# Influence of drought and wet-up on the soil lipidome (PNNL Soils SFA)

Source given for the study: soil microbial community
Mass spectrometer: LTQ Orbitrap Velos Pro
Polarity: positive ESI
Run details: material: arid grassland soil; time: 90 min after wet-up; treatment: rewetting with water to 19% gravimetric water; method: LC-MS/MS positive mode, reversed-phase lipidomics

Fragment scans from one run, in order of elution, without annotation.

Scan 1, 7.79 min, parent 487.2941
133.0352 100
134.0389 77
353.1742 41
352.1847 35
469.3038 28
335.1875 21
169.0340 18
135.0166 16
468.4104 14
334.1509 14
147.1032 12
470.3362 11
170.0079 11
337.1479 9

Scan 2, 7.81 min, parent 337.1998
133.0016 100
188.9989 88
149.0091 53
171.0079 44
319.1105 17
152.9921 12
217.1250 4
99.1330 3
203.0808 2
301.2030 2
201.1615 2
273.1709 2
320.3103 2
135.0790 2

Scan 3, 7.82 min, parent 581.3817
513.2394 100
563.3765 37
441.2493 20
495.3180 11
457.2716 11
445.2544 9
525.2528 9
479.2751 8
251.0166 7
389.1902 6
509.3085 6
545.4154 5
217.0179 5
377.1832 5

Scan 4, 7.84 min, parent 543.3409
486.3097 100
487.3709 59
525.4330 54
524.5614 7
507.3662 6
485.2057 6
368.2496 5
441.2373 5
210.2532 5
511.4763 4
419.2055 4
457.2922 4
475.2618 4
473.3571 3

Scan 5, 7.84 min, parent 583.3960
515.3644 100
565.3819 47
497.3602 22
459.2943 17
363.1703 17
514.5173 17
523.2418 14
307.1172 13
443.3008 10
431.2502 10
447.2852 10
564.4943 9
547.3928 9
441.2328 9

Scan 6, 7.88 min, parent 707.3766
639.2349 100
689.4642 50
567.2132 38
651.3086 30
605.3206 28
583.2344 26
581.2772 17
571.2543 15
688.7772 15
499.1547 10
623.3183 10
619.3614 10
594.4566 10
593.4672 9

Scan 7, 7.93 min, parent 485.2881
133.0639 100
351.1440 46
169.0579 19
333.1463 17
147.0273 11
335.1434 11
467.2791 10
187.0171 6
151.0641 6
279.1779 5
303.1782 5
285.1408 5
139.0358 4
243.1224 4

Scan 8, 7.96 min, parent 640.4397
595.3343 100
397.1898 100
199.0222 31
577.3560 15
379.1902 10
539.3224 7
415.2513 5
341.0815 4
181.0520 4
622.3622 4
395.2589 2

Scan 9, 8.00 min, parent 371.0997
266.9981 100
355.0688 94
285.0085 81
281.0500 12
315.1582 7
149.0443 6
147.0800 5
339.0370 4
268.9773 4
299.0609 3
247.0952 3

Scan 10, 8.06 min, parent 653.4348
595.4536 100
635.4843 61
397.2665 34
577.4536 19
585.3880 12
625.5051 8
597.3802 8
617.2808 7
499.2844 7
565.5164 6
567.2908 6
527.2977 5
551.2114 5
636.4260 4

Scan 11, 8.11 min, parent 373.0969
357.0670 100
268.9955 76
287.0057 62
266.9986 17
235.0959 15
285.0086 15
355.1885 12
267.9986 11
286.0084 9
283.0462 9
149.0449 5
341.0346 4
217.0858 3
289.1400 3

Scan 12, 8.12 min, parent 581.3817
525.1790 100
393.0853 30
337.0227 14
469.1166 13
389.1947 7
457.2574 4
513.3204 3
373.1998 3
239.0463 3
309.1324 2
147.1165 2
295.1087 2

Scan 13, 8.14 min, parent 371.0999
266.9981 100
355.0688 89
285.0086 72
281.0501 11
149.0443 5
299.0612 4
339.0371 3
268.9783 3

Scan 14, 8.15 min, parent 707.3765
639.2708 100
689.4520 49
605.2917 24
651.2863 21
571.2513 18
567.2339 17
583.2753 17
619.3439 14
581.2782 13
688.6204 11
623.3419 10
594.4932 7
621.3691 7
637.3281 7

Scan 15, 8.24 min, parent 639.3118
583.2878 100
582.2562 18
571.2538 13
621.4073 10
581.3649 6
555.2451 6
499.1875 4
569.2952 3
513.2599 3
527.2168 2

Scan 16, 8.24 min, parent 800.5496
712.4822 100
782.5079 67
550.4296 27
783.5422 11
764.6021 8
732.4617 8
638.4513 7
765.5991 7
532.3950 6
664.5316 4
768.5486 4
731.5340 4
742.3191 4
730.4336 4

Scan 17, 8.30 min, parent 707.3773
639.2651 100
689.4770 32
605.3172 21
651.2834 19
619.3235 15
583.1828 14
571.2525 14
567.3171 9
581.2722 7
555.2449 6
623.3293 6
621.3597 5
499.2540 5
637.3398 4

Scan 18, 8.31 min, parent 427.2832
303.0843 100
409.2750 36
359.1534 27
371.1625 18
357.1389 13
391.2453 6
381.2928 3

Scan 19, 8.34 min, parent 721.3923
653.3137 100
703.4625 57
581.2954 57
619.3805 42
665.3357 32
597.2965 30
637.3055 21
585.3052 16
513.2692 15
702.5211 9
569.3438 7
635.4009 7
663.4281 6
685.5370 6

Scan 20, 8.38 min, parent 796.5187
778.5332 100
760.6526 13
738.5023 9
728.4766 8
779.6365 8
752.6381 6
727.6929 5
634.5226 4
708.4791 4
734.7049 4
750.6255 4
768.4706 3
720.6245 3
736.7249 3

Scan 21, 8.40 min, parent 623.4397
565.3188 100
547.2802 42
605.3298 24
623.4385 9
555.2935 6
479.2252 4
567.3323 4
587.4451 2
606.1860 2

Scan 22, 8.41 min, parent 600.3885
582.4456 100
565.4217 81
515.3381 69
497.3488 54
583.3847 48
409.2358 40
459.3959 28
564.7743 27
532.3638 22
477.3784 19
547.3942 17
581.5920 17
391.2173 14
496.7330 12

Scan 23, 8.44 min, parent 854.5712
708.4866 100
546.4342 49
836.6251 15
528.4135 3
634.5164 3
837.5993 3
818.6072 3

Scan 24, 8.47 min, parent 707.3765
639.2600 100
689.4466 49
605.3035 21
651.3939 19
619.2867 16
571.2541 14
583.2024 13
594.4615 13
567.3029 13
688.6556 13
581.2913 9
555.3265 6
623.4737 6
637.4013 6

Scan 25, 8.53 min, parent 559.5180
280.1845 100
541.3567 28
263.1694 13
409.1749 9
245.1454 6
491.3063 6
523.4752 6
542.3082 5
503.3314 4
299.0604 3
501.3625 2
515.3500 2

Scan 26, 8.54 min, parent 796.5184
778.5139 100
760.5206 17
779.4363 16
728.5095 12
752.5117 6
764.6846 6
720.6067 5
672.4095 5
727.4827 5
761.5715 4
734.4786 4
738.6237 4
729.8088 3
750.6680 3

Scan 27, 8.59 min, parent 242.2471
200.0641 100
237.0701 22
224.2012 19
74.0846 10
116.0760 5
86.0976 4
88.0241 3

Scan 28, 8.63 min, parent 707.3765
639.2980 100
689.5125 56
571.3137 40
605.3598 23
651.3146 22
619.3910 19
594.4965 17
583.2796 14
567.3446 14
581.3256 12
463.3911 11
688.6331 10
623.4476 10
637.2587 9

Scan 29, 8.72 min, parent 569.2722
551.4164 100
513.2842 88
501.3467 71
293.1260 41
359.1931 40
550.6159 30
481.3136 28
500.4475 24
365.2017 23
499.4061 20
483.3599 17
261.0714 13
417.2205 13
533.5290 11

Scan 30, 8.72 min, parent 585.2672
567.4168 100
517.3524 45
293.1066 44
359.1954 40
499.3450 31
566.5781 30
501.2910 24
516.3546 22
549.4091 12
279.1527 10
461.2696 9
515.3344 8
497.4266 7
449.3055 6

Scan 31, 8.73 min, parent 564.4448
497.3069 100
496.3362 86
546.3583 65
547.3835 62
529.3806 38
441.2341 31
495.4837 25
479.2750 17
481.4474 14
357.1743 14
440.2780 13
429.3082 11
480.3070 10
478.3822 10

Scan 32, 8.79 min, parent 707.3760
639.2939 100
689.5022 59
605.3585 28
571.2579 26
594.4913 21
651.3682 19
583.2566 16
688.7321 16
567.3308 12
619.3333 12
463.3658 11
581.3525 9
623.3136 8
637.4338 6

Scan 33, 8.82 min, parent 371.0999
266.9982 100
355.0688 91
285.0086 82
281.0502 10
315.1575 10
259.0957 5
149.0443 5
268.9776 4
247.0967 4
339.0380 4
299.0602 4
147.0799 2

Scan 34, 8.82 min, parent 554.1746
362.2032 100
361.1992 66
344.1932 30
343.1896 22
286.1504 21
285.1467 13
342.2130 11
332.1917 9
277.1416 8
221.0807 8
360.2237 8
341.2119 8
278.1449 7
303.1571 6

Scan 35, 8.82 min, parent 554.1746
486.3029 100
485.3094 52
430.2402 26
536.3727 23
429.2588 20
418.2656 12
361.1541 12
535.3307 11
362.1722 10
417.3333 10
371.1812 7
359.1672 7
360.1968 6
484.4148 6

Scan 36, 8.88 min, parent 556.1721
538.4288 100
539.4449 50
488.3413 44
496.2939 35
537.4589 33
373.0711 22
507.4651 20
498.4398 17
521.5251 14
495.1889 14
487.3956 12
520.5257 12
432.3481 10
512.3909 10

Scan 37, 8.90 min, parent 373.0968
357.0667 100
268.9952 73
287.0058 71
266.9987 18
267.9988 17
285.0089 16
289.1427 12
355.1901 11
135.0621 10
235.0970 10
284.2664 9
283.0477 9
286.0099 7
283.2617 6

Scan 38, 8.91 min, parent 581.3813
377.1929 100
581.3856 80
389.1943 80
513.3215 46
355.1899 39
359.1844 38
307.1534 37
373.1997 35
289.1423 33
305.1374 32
376.2114 32
221.0804 31
509.3255 30
291.1581 29

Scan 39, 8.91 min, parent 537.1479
184.0728 100
104.1064 39
345.1691 21
185.0765 15
327.1570 7
234.1689 7
105.1097 6
519.3586 5
518.3575 5
263.1267 3
95.0849 3
413.2304 3
135.1160 2
207.0657 2

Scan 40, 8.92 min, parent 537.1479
519.3672 100
518.3829 71
469.2894 44
184.0026 16
401.2182 12
413.2132 10
468.4485 9
520.1757 8
501.4113 7
345.2010 7
467.3431 7
481.3502 7
453.3350 4
451.3187 4

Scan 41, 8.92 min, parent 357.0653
357.0666 100
268.9954 44
287.0056 36
267.9985 17
266.9983 16
285.0087 12
286.0086 11
301.1423 8
339.1931 3
217.0852 3
235.0956 3
273.1471 3
341.0344 3
283.1315 2

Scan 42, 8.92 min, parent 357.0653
268.9518 100
339.3227 77
301.0245 59
267.9465 39
266.9255 29
287.0660 27
273.1189 24
324.3082 15
269.8993 12
329.1429 11
289.1402 9
341.0168 9
340.2911 7
286.1143 7

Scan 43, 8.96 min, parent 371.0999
266.9982 100
355.0688 95
285.0085 79
281.0502 10
247.0953 8
149.0443 6
315.1577 5
299.0611 4
268.9753 3
339.0374 3

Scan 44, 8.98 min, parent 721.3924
653.3911 100
703.4990 49
619.3603 48
581.2751 32
665.3639 24
652.7792 17
585.2832 16
702.7468 16
569.3342 15
637.3908 15
597.2559 14
513.2303 11
635.3772 6
663.4482 6

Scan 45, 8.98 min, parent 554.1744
495.3124 100
363.2064 37
513.3234 36
362.2050 31
477.3043 25
167.1053 23
115.0747 17
279.1212 16
98.9746 16
361.1999 15
344.1924 11
318.3007 11
511.3426 10
261.1133 10

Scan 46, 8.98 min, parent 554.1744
537.3693 100
487.3252 91
495.3875 71
486.3279 39
536.4413 26
511.4193 17
519.3206 17
513.2315 15
469.3776 14
538.3182 13
499.3121 13
485.3561 12
431.2835 12
372.1202 12

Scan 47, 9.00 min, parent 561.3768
177.0148 100
144.9955 16
251.0706 9
543.4392 8
487.4273 4
542.4698 3
493.2997 2

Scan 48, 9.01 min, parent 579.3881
511.3557 100
561.4022 95
493.2831 35
369.1950 19
455.3215 19
443.2786 16
560.4092 13
425.2584 13
510.5917 12
509.3138 11
387.1763 10
477.3127 10
427.3107 8
357.1391 7

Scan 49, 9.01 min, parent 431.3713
413.2898 100
307.2072 29
375.2248 29
363.3240 24
291.2161 23
395.2955 15
329.1519 10
343.1631 8
414.3701 7
347.2656 6
305.2216 6
403.3412 5
345.3168 5
361.2952 4

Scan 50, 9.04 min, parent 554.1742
486.3511 100
536.4278 50
485.3670 47
535.4323 22
430.2433 15
537.4060 15
418.2969 14
498.3850 13
484.4930 12
429.3228 12
361.1722 10
417.2907 9
362.2020 9
497.4106 9

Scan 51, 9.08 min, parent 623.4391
565.3575 100
605.4008 36
479.3072 6
555.3404 5
510.4458 5
587.4652 4
567.4018 3
606.4204 3
579.5018 3
547.4054 2

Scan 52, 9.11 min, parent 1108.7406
1090.8048 100
661.3904 85
643.4539 41
799.5239 21
943.7138 10
1039.6910 9
1073.0072 6
717.4693 6
1076.9720 5
1040.6941 5
830.7639 5
1091.8245 5
1050.6693 5
592.4310 4

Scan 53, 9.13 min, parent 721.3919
653.3798 100
619.3351 54
703.4680 54
585.2876 36
581.2753 35
665.2643 24
637.3134 23
569.2684 16
652.7328 16
702.7496 15
597.2488 13
513.2109 9
663.4070 8
635.4312 8

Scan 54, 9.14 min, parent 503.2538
133.0287 100
485.3218 28
369.1201 11
187.0177 8
484.4286 6
467.2943 5
486.3542 5
435.2080 5
147.0266 4
204.9713 3
447.3438 3
243.0660 3
353.1377 3
444.3728 3

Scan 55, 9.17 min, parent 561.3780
176.9556 100
543.3753 35
493.3047 26
144.9947 18
251.0380 10
425.2540 8
542.4404 7
437.2199 7
505.1588 6
525.4219 5
487.4139 4
369.2162 4
503.4063 3
317.1961 3

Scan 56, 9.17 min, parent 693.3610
625.3476 100
605.3221 95
675.4400 84
637.2643 42
674.5114 28
635.3668 21
569.2861 21
624.5811 19
567.3253 13
657.4570 10
557.2836 9
623.4286 8
499.1673 7
549.1539 6

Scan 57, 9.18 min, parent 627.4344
569.4279 100
609.4307 77
591.5652 9
568.5897 8
571.4059 8
559.3542 6
610.3962 4
599.3810 4
371.2603 4
581.5486 3
501.4199 3
595.4800 3
525.4759 3
503.4100 3

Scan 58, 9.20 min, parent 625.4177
607.4213 100
567.4212 78
569.2288 35
625.4093 35
557.3292 25
589.3860 14
499.1725 13
606.6421 12
555.2523 11
566.5724 9
597.4080 9
537.1986 7
565.4646 7
608.5071 6

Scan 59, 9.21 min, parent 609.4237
551.3242 100
591.4064 45
541.3645 9
353.2054 8
590.5170 8
573.4228 6
577.3818 5
592.3892 4
483.3203 4
553.2919 3
540.4314 3
549.4893 3
469.3357 2
405.1785 2

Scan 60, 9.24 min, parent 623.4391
565.3434 100
605.4593 27
555.3716 6
479.2699 5
567.1430 4
497.3007 4
579.4161 4
587.4264 3
547.3650 3
510.3357 3
604.8195 3
524.4504 2
606.4797 2
